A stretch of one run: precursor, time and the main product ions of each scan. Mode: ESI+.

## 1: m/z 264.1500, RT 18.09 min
TOP (above 60% of base peak): 264.1463. HIGH (25-60%): 221.1053, 237.1372. MID (5-25%): 167.0760, 168.0820, 182.0934, 207.0338, 222.1074, 234.0925, 234.1336.

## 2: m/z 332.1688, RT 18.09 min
TOP (above 60% of base peak): 271.0556, 316.0526. HIGH (25-60%): 139.0952, 187.0960, 332.1664. MID (5-25%): 86.0955, 98.9877, 141.1175, 167.0635, 286.0909.

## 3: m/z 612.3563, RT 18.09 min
TOP (above 60% of base peak): 155.0996, 295.2252, 355.0638, 356.0916, 357.0628, 402.9479. HIGH (25-60%): 269.0060, 277.2260, 287.1410, 369.2101.

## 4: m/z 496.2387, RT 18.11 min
TOP (above 60% of base peak): 496.2451. HIGH (25-60%): 399.1868. MID (5-25%): 169.1055, 268.0942, 286.0902, 286.1128, 293.2112, 311.2109, 353.1876. LOW (below 5%): 478.2200.

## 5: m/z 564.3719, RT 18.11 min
TOP (above 60% of base peak): 564.3789. MID (5-25%): 334.3176, 352.3191, 370.3445, 528.3269, 528.3657, 546.3295, 546.3556, 546.3871. LOW (below 5%): 316.2953.

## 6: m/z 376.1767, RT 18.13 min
TOP (above 60% of base peak): 137.0615. HIGH (25-60%): 305.2583, 322.2893, 323.1148, 340.2858, 341.1321, 376.1766. MID (5-25%): 81.0693, 137.1372, 231.0858.

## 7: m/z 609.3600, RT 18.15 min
TOP (above 60% of base peak): 353.1779. HIGH (25-60%): 240.0908, 466.2735. MID (5-25%): 129.0698, 144.1005, 212.1018, 225.1008, 325.1778, 462.1817, 591.2136.

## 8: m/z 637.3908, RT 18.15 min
TOP (above 60% of base peak): 300.1869. HIGH (25-60%): 435.2495, 440.1271, 506.3023, 637.3821. MID (5-25%): 70.0666, 141.1002, 169.0948, 506.2693, 619.2264.

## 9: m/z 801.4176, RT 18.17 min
TOP (above 60% of base peak): 300.1897, 783.3716, 801.4100. HIGH (25-60%): 169.0923, 301.1896, 331.1193, 334.1671, 388.1536, 573.1854, 783.3934.

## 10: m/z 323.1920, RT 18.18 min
TOP (above 60% of base peak): 179.0860, 263.0614, 277.1400. HIGH (25-60%): 55.0565, 77.0440, 81.0729, 93.0688, 161.1016, 305.2592. MID (5-25%): 136.0607.

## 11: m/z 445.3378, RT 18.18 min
TOP (above 60% of base peak): 86.0972, 245.1834, 269.1824, 400.2870. HIGH (25-60%): 341.0177. MID (5-25%): 73.0488, 128.1124, 207.0392, 269.2050. LOW (below 5%): 147.0705.

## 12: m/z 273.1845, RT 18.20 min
TOP (above 60% of base peak): 67.0575, 113.0752, 115.0535, 129.0647, 143.0634, 228.1017. HIGH (25-60%): 103.0491, 116.0524, 119.0837, 144.0458.

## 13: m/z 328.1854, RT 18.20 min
TOP (above 60% of base peak): 192.1014. HIGH (25-60%): 154.0776, 241.0806. MID (5-25%): 153.0720, 177.0814, 183.1009, 191.0064, 211.0806, 225.1544, 232.0780.

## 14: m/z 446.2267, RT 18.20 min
TOP (above 60% of base peak): 446.2225. HIGH (25-60%): 70.0656, 140.0773, 263.1304, 303.1979, 368.1741. MID (5-25%): 120.0791, 132.1021, 168.0682, 275.1948.

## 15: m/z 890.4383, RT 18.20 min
TOP (above 60% of base peak): 368.1606, 515.2266, 628.3006. HIGH (25-60%): 487.2282, 628.3293, 890.4342. MID (5-25%): 240.1023, 263.1374, 351.1275, 600.3251.

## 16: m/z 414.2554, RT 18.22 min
TOP (above 60% of base peak): 414.2521. MID (5-25%): 86.0940, 170.1217, 211.0590, 280.2205, 354.0490, 396.2453. LOW (below 5%): 137.0527, 198.0915, 354.2203.

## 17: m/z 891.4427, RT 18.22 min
TOP (above 60% of base peak): 369.1494, 629.3066. HIGH (25-60%): 240.0976, 368.1478, 487.2148, 515.2351, 776.3603. MID (5-25%): 263.1359, 873.3752, 891.4485.

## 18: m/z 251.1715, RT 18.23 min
TOP (above 60% of base peak): 98.9833, 149.0272, 159.0162, 165.0747. HIGH (25-60%): 59.0523, 77.0399, 233.1681. MID (5-25%): 67.0581, 152.0844.

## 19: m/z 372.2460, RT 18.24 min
TOP (above 60% of base peak): 268.0005. HIGH (25-60%): 249.9884, 251.9747, 267.0045, 356.0728. MID (5-25%): 73.0487, 208.0349, 251.9640, 282.0530, 355.1212.

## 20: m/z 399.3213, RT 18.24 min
TOP (above 60% of base peak): 335.2238, 363.2857, 381.2393, 399.3206. HIGH (25-60%): 123.0416, 252.1925, 307.0669, 363.3005.

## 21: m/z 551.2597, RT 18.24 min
TOP (above 60% of base peak): 212.0815, 295.1177, 323.1069. HIGH (25-60%): 167.0583, 195.0549, 211.1307, 323.1286, 436.1962, 492.1490. MID (5-25%): 306.0723.

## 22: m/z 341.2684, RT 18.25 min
TOP (above 60% of base peak): 152.0631, 182.0714, 229.0457. HIGH (25-60%): 67.0576, 70.0759, 154.0859. MID (5-25%): 149.1030, 193.0892, 201.0601, 227.0892.

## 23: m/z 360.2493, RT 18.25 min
TOP (above 60% of base peak): 360.2507. HIGH (25-60%): 307.1893. MID (5-25%): 131.0781, 137.0924, 160.1113, 213.1163, 254.0708, 289.1796, 289.1948. LOW (below 5%): 314.1104.

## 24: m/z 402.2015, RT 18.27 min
TOP (above 60% of base peak): 96.0468, 155.0829, 179.0766, 232.0929. HIGH (25-60%): 152.0974, 152.1131, 180.0970, 338.1811, 357.1866, 384.1464.

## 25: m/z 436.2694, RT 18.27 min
TOP (above 60% of base peak): 124.0374, 436.2720. HIGH (25-60%): 186.0885, 419.1488. MID (5-25%): 120.0764, 125.0946, 133.0983, 204.0699, 390.1094, 418.2550.

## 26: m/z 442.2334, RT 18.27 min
TOP (above 60% of base peak): 271.1256, 295.1620. HIGH (25-60%): 309.1551, 329.1509, 343.1589.

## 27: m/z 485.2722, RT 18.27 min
TOP (above 60% of base peak): 485.2716. MID (5-25%): 156.0705, 421.2230, 440.2173, 467.1830. LOW (below 5%): 70.0717.

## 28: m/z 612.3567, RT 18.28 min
TOP (above 60% of base peak): 357.0633. HIGH (25-60%): 221.0834, 229.0782, 268.9938, 281.0530, 355.0706. MID (5-25%): 282.0484, 356.0811, 403.0015, 457.2449.

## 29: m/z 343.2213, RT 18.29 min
TOP (above 60% of base peak): 116.0706, 200.1656. HIGH (25-60%): 70.0680, 86.0989. MID (5-25%): 81.0712, 91.0577, 129.0719, 150.0930, 154.0828. LOW (below 5%): 167.0789.

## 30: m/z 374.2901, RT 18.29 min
TOP (above 60% of base peak): 244.0959, 269.9951. HIGH (25-60%): 238.1810, 251.9606, 269.0036. MID (5-25%): 144.0831, 149.0444, 239.1771, 251.9897, 358.0815.

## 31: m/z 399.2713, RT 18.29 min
TOP (above 60% of base peak): 399.2731. LOW (below 5%): 168.0782, 191.0707, 241.0750, 335.1399, 335.2032, 353.1003, 353.1595.

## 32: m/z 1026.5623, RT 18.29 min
TOP (above 60% of base peak): 563.3225, 748.3765, 861.4860, 1026.5730. HIGH (25-60%): 422.2471, 748.4136. MID (5-25%): 337.1572, 535.3267, 620.3417, 677.3618.

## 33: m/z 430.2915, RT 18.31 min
TOP (above 60% of base peak): 86.0961, 158.1153, 245.1903. HIGH (25-60%): 69.0718. MID (5-25%): 186.1084, 329.0728.

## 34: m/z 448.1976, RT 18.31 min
TOP (above 60% of base peak): 448.1949. HIGH (25-60%): 374.6642. MID (5-25%): 120.0781, 132.0996, 294.1275, 305.1724, 328.1620, 379.0779, 412.2761, 432.1928.

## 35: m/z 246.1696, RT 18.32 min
TOP (above 60% of base peak): 86.0986. HIGH (25-60%): 132.1042. MID (5-25%): 69.0731, 81.0313, 107.0484, 200.1669, 201.0467, 228.1250. LOW (below 5%): 91.0533, 158.1109.

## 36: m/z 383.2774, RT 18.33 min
TOP (above 60% of base peak): 383.2814. HIGH (25-60%): 167.0607. MID (5-25%): 120.0788, 167.0771, 170.0886, 190.1054, 224.0849, 310.1405, 365.1766, 365.1933.

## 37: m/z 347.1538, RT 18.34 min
TOP (above 60% of base peak): 81.0691, 202.0780, 293.2044. HIGH (25-60%): 87.1026, 161.0990. MID (5-25%): 130.0735.

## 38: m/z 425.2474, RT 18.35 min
TOP (above 60% of base peak): 282.1824, 335.1993. HIGH (25-60%): 264.1349. MID (5-25%): 86.0927.

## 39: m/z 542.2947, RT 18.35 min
TOP (above 60% of base peak): 542.3015. MID (5-25%): 86.1019, 177.1227, 245.0916, 353.1778, 353.1875, 353.2024. LOW (below 5%): 155.0760, 295.1584, 459.2238.

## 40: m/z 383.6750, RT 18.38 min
TOP (above 60% of base peak): 120.0803, 261.0443. HIGH (25-60%): 319.1895. MID (5-25%): 70.0644, 156.0785, 295.0554.

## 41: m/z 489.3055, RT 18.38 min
TOP (above 60% of base peak): 263.1384. HIGH (25-60%): 70.0666. MID (5-25%): 86.0987, 339.2076, 471.3071, 489.3126. LOW (below 5%): 166.0945, 217.1268, 245.1867, 262.3136.

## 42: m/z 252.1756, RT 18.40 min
TOP (above 60% of base peak): 252.1727. HIGH (25-60%): 208.1158, 209.1206. MID (5-25%): 122.0814, 135.0913, 152.0680, 180.0753, 193.0807, 222.1271, 234.1631.

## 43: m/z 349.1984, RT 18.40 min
TOP (above 60% of base peak): 349.2002. MID (5-25%): 91.0550, 156.0793, 159.1160, 166.0926, 291.0667. LOW (below 5%): 67.0576.

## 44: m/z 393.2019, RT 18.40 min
TOP (above 60% of base peak): 149.0154, 150.0264, 277.2165, 393.1991. HIGH (25-60%): 151.0220, 204.0761, 235.0814, 305.2076, 347.1785. MID (5-25%): 79.0538.

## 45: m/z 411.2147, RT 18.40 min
TOP (above 60% of base peak): 411.2196. HIGH (25-60%): 277.2111. MID (5-25%): 77.0372, 131.0867, 161.0981, 207.1216, 235.1063, 261.0773, 277.2271, 349.2299.

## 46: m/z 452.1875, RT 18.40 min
TOP (above 60% of base peak): 163.0826, 237.1111, 452.1900. HIGH (25-60%): 177.0917, 205.0813, 226.1173. MID (5-25%): 117.0679, 141.0743, 268.1001.

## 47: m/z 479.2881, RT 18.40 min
TOP (above 60% of base peak): 479.2862. HIGH (25-60%): 223.1634, 325.2326. MID (5-25%): 116.0745, 461.2479.

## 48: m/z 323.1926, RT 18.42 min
TOP (above 60% of base peak): 164.1087, 259.1710. HIGH (25-60%): 91.0604, 127.0794, 164.0780, 206.1264. MID (5-25%): 55.0586, 237.0535.

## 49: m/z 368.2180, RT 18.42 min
TOP (above 60% of base peak): 152.1049, 368.2233. HIGH (25-60%): 154.1268. MID (5-25%): 84.0433, 86.0984, 96.0441, 149.0203, 333.1793, 350.1747. LOW (below 5%): 119.0798.

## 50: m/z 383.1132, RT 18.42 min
TOP (above 60% of base peak): 383.1167. HIGH (25-60%): 249.0613, 278.0877, 307.0522, 339.1157. MID (5-25%): 156.0771, 189.0698, 190.0684, 205.0580, 351.0764.

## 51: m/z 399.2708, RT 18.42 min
TOP (above 60% of base peak): 144.1017, 166.1180, 295.1111, 349.0414, 381.2435. MID (5-25%): 86.1058, 313.1432, 353.1387, 363.1217.

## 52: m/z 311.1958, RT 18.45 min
TOP (above 60% of base peak): 138.0922, 140.1053, 184.1381, 207.0291. HIGH (25-60%): 79.0533, 91.0605, 110.0991, 221.0833, 229.0223, 275.2007.

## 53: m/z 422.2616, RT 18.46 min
TOP (above 60% of base peak): 309.1830, 422.2630. MID (5-25%): 149.1264, 174.0940, 181.0500, 378.1856, 404.1656. LOW (below 5%): 195.0357, 260.1216, 374.1606.

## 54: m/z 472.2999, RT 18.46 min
TOP (above 60% of base peak): 200.1228, 454.2218. HIGH (25-60%): 87.1020, 214.1137, 245.1834, 255.0864. MID (5-25%): 86.0991, 189.0688.

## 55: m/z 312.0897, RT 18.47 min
TOP (above 60% of base peak): 253.0500. HIGH (25-60%): 197.0212, 235.0404, 271.0546. MID (5-25%): 70.9624, 140.9629, 168.9917, 179.0239, 195.0198, 271.0747.

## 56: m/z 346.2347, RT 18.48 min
TOP (above 60% of base peak): 97.0699, 98.9884, 123.0833, 175.1188, 257.1983, 275.2042, 293.2148, 300.1193, 328.2288. HIGH (25-60%): 133.0984.

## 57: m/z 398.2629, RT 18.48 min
TOP (above 60% of base peak): 398.2684. MID (5-25%): 112.0743, 144.0984, 196.0273, 211.1473, 336.2713, 380.2737. LOW (below 5%): 72.0807, 86.0934, 192.1698.

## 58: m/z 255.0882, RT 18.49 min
TOP (above 60% of base peak): 161.1054, 164.0570, 165.0794, 181.0543. HIGH (25-60%): 65.0414, 77.0435, 95.0574, 150.9944. MID (5-25%): 72.9334, 159.0404.

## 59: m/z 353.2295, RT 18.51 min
TOP (above 60% of base peak): 185.0232, 264.1155. HIGH (25-60%): 77.0391, 91.0534, 197.0204, 207.0200, 253.0416, 325.1715.

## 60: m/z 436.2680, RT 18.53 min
TOP (above 60% of base peak): 436.2673. HIGH (25-60%): 124.0442. MID (5-25%): 109.0966, 120.0782, 124.0307, 188.0669.

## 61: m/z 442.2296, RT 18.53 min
TOP (above 60% of base peak): 442.2263. HIGH (25-60%): 329.1434. MID (5-25%): 86.0959, 186.0836, 188.1004, 212.0743, 299.1788, 406.1669. LOW (below 5%): 230.0733, 260.0979.

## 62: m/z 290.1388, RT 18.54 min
TOP (above 60% of base peak): 128.0635, 226.1196, 244.1311. HIGH (25-60%): 127.0538, 143.0858, 171.0812, 172.0914, 272.1257. MID (5-25%): 166.0866, 216.1311.

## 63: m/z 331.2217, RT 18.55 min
TOP (above 60% of base peak): 158.1171. HIGH (25-60%): 72.0817, 86.0984, 98.9871, 146.1179. MID (5-25%): 79.0558, 93.0679, 141.0752, 221.1515, 313.0258.

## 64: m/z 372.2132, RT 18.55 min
TOP (above 60% of base peak): 267.9979. HIGH (25-60%): 73.0472, 266.9934, 356.0668. MID (5-25%): 197.1260, 223.9315, 250.9689, 251.9625, 282.0494, 356.0874.

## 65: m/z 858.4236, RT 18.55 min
TOP (above 60% of base peak): 483.2068, 596.2945. HIGH (25-60%): 263.1398, 370.1264, 858.4331. MID (5-25%): 241.0830, 243.1286, 455.2132, 455.2379, 630.2780.

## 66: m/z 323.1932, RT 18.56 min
TOP (above 60% of base peak): 236.1285, 323.1886. MID (5-25%): 70.0688, 98.9738, 105.0728, 109.0714, 145.0665, 152.1080, 178.0857, 235.0334.

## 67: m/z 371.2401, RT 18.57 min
TOP (above 60% of base peak): 266.9980. HIGH (25-60%): 73.0477, 250.9677, 355.0721, 371.2370. MID (5-25%): 207.0360, 222.9349, 248.9854, 265.0211, 281.0475.

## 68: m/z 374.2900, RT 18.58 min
TOP (above 60% of base peak): 238.1807, 269.9895. HIGH (25-60%): 268.9956, 270.1622, 284.0583. MID (5-25%): 91.0587, 267.9838, 283.0542, 302.1555, 356.1765.

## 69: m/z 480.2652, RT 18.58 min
TOP (above 60% of base peak): 277.2149. HIGH (25-60%): 171.0998, 262.1432, 295.2226, 434.1520, 462.2682, 462.3274. MID (5-25%): 155.1111, 234.1443, 480.2619.

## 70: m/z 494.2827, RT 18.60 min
TOP (above 60% of base peak): 494.2818. HIGH (25-60%): 268.1168, 381.1997. MID (5-25%): 222.1077, 250.0947, 305.1318, 322.2628, 476.1912. LOW (below 5%): 381.2311, 476.2589.

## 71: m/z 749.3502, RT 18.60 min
TOP (above 60% of base peak): 378.1628. HIGH (25-60%): 749.3558. MID (5-25%): 217.1334, 245.1247, 245.1379, 281.1145, 469.2415, 491.2540, 588.3137, 616.3199.

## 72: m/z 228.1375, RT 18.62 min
TOP (above 60% of base peak): 210.1260, 228.1383. MID (5-25%): 77.0401, 105.0714, 115.0550, 128.0635, 141.0748, 167.0740, 182.0924, 194.0925.

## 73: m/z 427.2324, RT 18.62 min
TOP (above 60% of base peak): 427.2349. MID (5-25%): 219.0641. LOW (below 5%): 381.1872.

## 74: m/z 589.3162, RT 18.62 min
TOP (above 60% of base peak): 589.3090. MID (5-25%): 363.1393, 379.1990, 543.1963.

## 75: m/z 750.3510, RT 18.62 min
TOP (above 60% of base peak): 379.1694, 750.3398. HIGH (25-60%): 245.1237, 246.1352, 378.1621, 378.1774, 492.2626. MID (5-25%): 217.1295, 218.1364, 282.1209.

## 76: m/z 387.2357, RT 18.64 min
TOP (above 60% of base peak): 91.0559, 137.0618, 181.0850, 184.0703, 285.0807. HIGH (25-60%): 175.0775, 223.0600, 225.0711, 228.1122, 244.1171.

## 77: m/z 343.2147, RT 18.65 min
TOP (above 60% of base peak): 168.0622, 297.1190. HIGH (25-60%): 141.0489, 184.0490, 213.0752, 297.1426, 343.2113. MID (5-25%): 169.0659, 196.0441, 271.1200.

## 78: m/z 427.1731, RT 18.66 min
TOP (above 60% of base peak): 427.1708. LOW (below 5%): 70.0683, 81.0724, 190.0490, 323.1515, 367.1763.

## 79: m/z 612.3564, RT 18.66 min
TOP (above 60% of base peak): 357.0688. HIGH (25-60%): 155.1092, 355.0678, 356.0671. MID (5-25%): 221.0864, 267.0029, 268.0093, 268.9868, 277.2224, 594.3334.

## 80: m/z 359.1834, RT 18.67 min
TOP (above 60% of base peak): 200.1065. HIGH (25-60%): 198.1508, 239.0840, 253.0494, 342.0789. MID (5-25%): 85.0646, 86.0983, 134.0541, 168.0535, 313.1695.

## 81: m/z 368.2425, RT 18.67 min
TOP (above 60% of base peak): 332.2203. HIGH (25-60%): 350.2399. MID (5-25%): 136.0764, 164.1103, 204.1013, 206.1230, 226.1268, 244.1723, 368.2462. LOW (below 5%): 148.0803.

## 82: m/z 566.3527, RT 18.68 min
TOP (above 60% of base peak): 229.1519. MID (5-25%): 70.0662, 86.0999, 276.1050, 342.2368, 378.0950, 566.3549. LOW (below 5%): 197.1327, 229.1306, 342.2211.

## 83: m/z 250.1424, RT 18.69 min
TOP (above 60% of base peak): 91.0561. HIGH (25-60%): 86.0983. MID (5-25%): 72.9399, 132.1029, 132.9136, 204.0962. LOW (below 5%): 65.0442, 98.9090.

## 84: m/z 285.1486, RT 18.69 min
TOP (above 60% of base peak): 153.9944. MID (5-25%): 111.9859, 121.0264, 131.0861, 163.0376, 171.0227, 183.0214, 239.0889. LOW (below 5%): 69.0741, 77.0390.

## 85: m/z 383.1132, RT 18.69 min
TOP (above 60% of base peak): 351.0887. HIGH (25-60%): 278.0944, 305.0826, 308.0685. MID (5-25%): 219.0831, 247.0814, 261.0899, 291.1068, 351.0639, 365.1886.

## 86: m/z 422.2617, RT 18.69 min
TOP (above 60% of base peak): 309.1766, 422.2605. HIGH (25-60%): 177.0918. MID (5-25%): 163.0735, 167.0700, 196.0969, 263.1730, 287.2414, 404.2628, 405.1903.

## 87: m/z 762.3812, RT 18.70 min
TOP (above 60% of base peak): 263.1411, 762.3727. HIGH (25-60%): 387.1696, 500.2516. MID (5-25%): 120.0823, 240.0992, 359.1774, 376.2296, 387.1450, 472.2664.

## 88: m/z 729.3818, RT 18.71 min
TOP (above 60% of base peak): 263.1382. MID (5-25%): 70.0678, 86.0974, 354.1668, 439.2450, 467.2476, 729.3721. LOW (below 5%): 241.0801, 326.1623, 376.2199.

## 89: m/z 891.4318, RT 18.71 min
TOP (above 60% of base peak): 369.1385, 516.2094, 629.2866. HIGH (25-60%): 666.2260. MID (5-25%): 258.0969, 263.1474, 441.1430, 488.1969, 488.2066, 891.4435.

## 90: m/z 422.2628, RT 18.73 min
TOP (above 60% of base peak): 422.2676. HIGH (25-60%): 309.1794. MID (5-25%): 149.0272, 163.0744, 177.0902, 193.0882, 195.1002, 196.0950, 308.1980, 369.2736.

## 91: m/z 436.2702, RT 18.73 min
TOP (above 60% of base peak): 175.0741. HIGH (25-60%): 124.0391, 163.0764, 235.1004, 341.1345. MID (5-25%): 147.0816, 149.0195, 155.1102, 235.0851, 418.2939.

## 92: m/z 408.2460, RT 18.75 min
TOP (above 60% of base peak): 295.1588, 408.2481. HIGH (25-60%): 390.1750. MID (5-25%): 93.0712, 114.9481, 149.0185, 163.0753, 239.0588, 355.2754, 362.1313.

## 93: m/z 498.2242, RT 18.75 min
TOP (above 60% of base peak): 240.1150. HIGH (25-60%): 339.1758.

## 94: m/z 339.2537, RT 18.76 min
TOP (above 60% of base peak): 208.0958. HIGH (25-60%): 112.0418, 143.0724, 180.1046, 294.1564, 339.2523. MID (5-25%): 95.0867, 128.0588, 177.0098, 211.1069.

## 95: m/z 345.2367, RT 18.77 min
TOP (above 60% of base peak): 200.1621. HIGH (25-60%): 86.0981. MID (5-25%): 72.0829, 93.0705, 103.0583, 151.0395, 153.0753, 165.0700, 193.0508, 309.1859.

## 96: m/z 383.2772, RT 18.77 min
TOP (above 60% of base peak): 351.0768, 365.1600. HIGH (25-60%): 280.1565. MID (5-25%): 81.0341, 156.0786, 167.0641, 195.0570, 251.0819, 295.1121, 365.1385.

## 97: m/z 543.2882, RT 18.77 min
TOP (above 60% of base peak): 525.2008. HIGH (25-60%): 497.1833. MID (5-25%): 70.0705, 86.0998.

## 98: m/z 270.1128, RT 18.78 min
TOP (above 60% of base peak): 105.0331, 140.0498, 167.0595. HIGH (25-60%): 77.0407. MID (5-25%): 120.0762, 166.0524, 168.0860, 224.0741, 224.0945. LOW (below 5%): 224.0874.

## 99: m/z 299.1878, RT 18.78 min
TOP (above 60% of base peak): 250.9858, 283.0420. HIGH (25-60%): 237.1066, 253.1256, 283.0586, 299.1845. MID (5-25%): 55.0612, 83.0892, 193.0058, 250.9668.

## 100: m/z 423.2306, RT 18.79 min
TOP (above 60% of base peak): 196.0711. HIGH (25-60%): 135.0821, 291.1074, 310.1745, 405.2328. MID (5-25%): 86.0983, 168.0498.

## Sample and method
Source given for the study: vinegar
Acquired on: Agilent 5977B,  TripleTOF5600
Sample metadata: material: commercial vinegar
Dataset: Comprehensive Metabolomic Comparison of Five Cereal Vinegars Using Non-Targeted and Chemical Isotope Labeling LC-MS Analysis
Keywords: GC-MS, LC-MS
Accession: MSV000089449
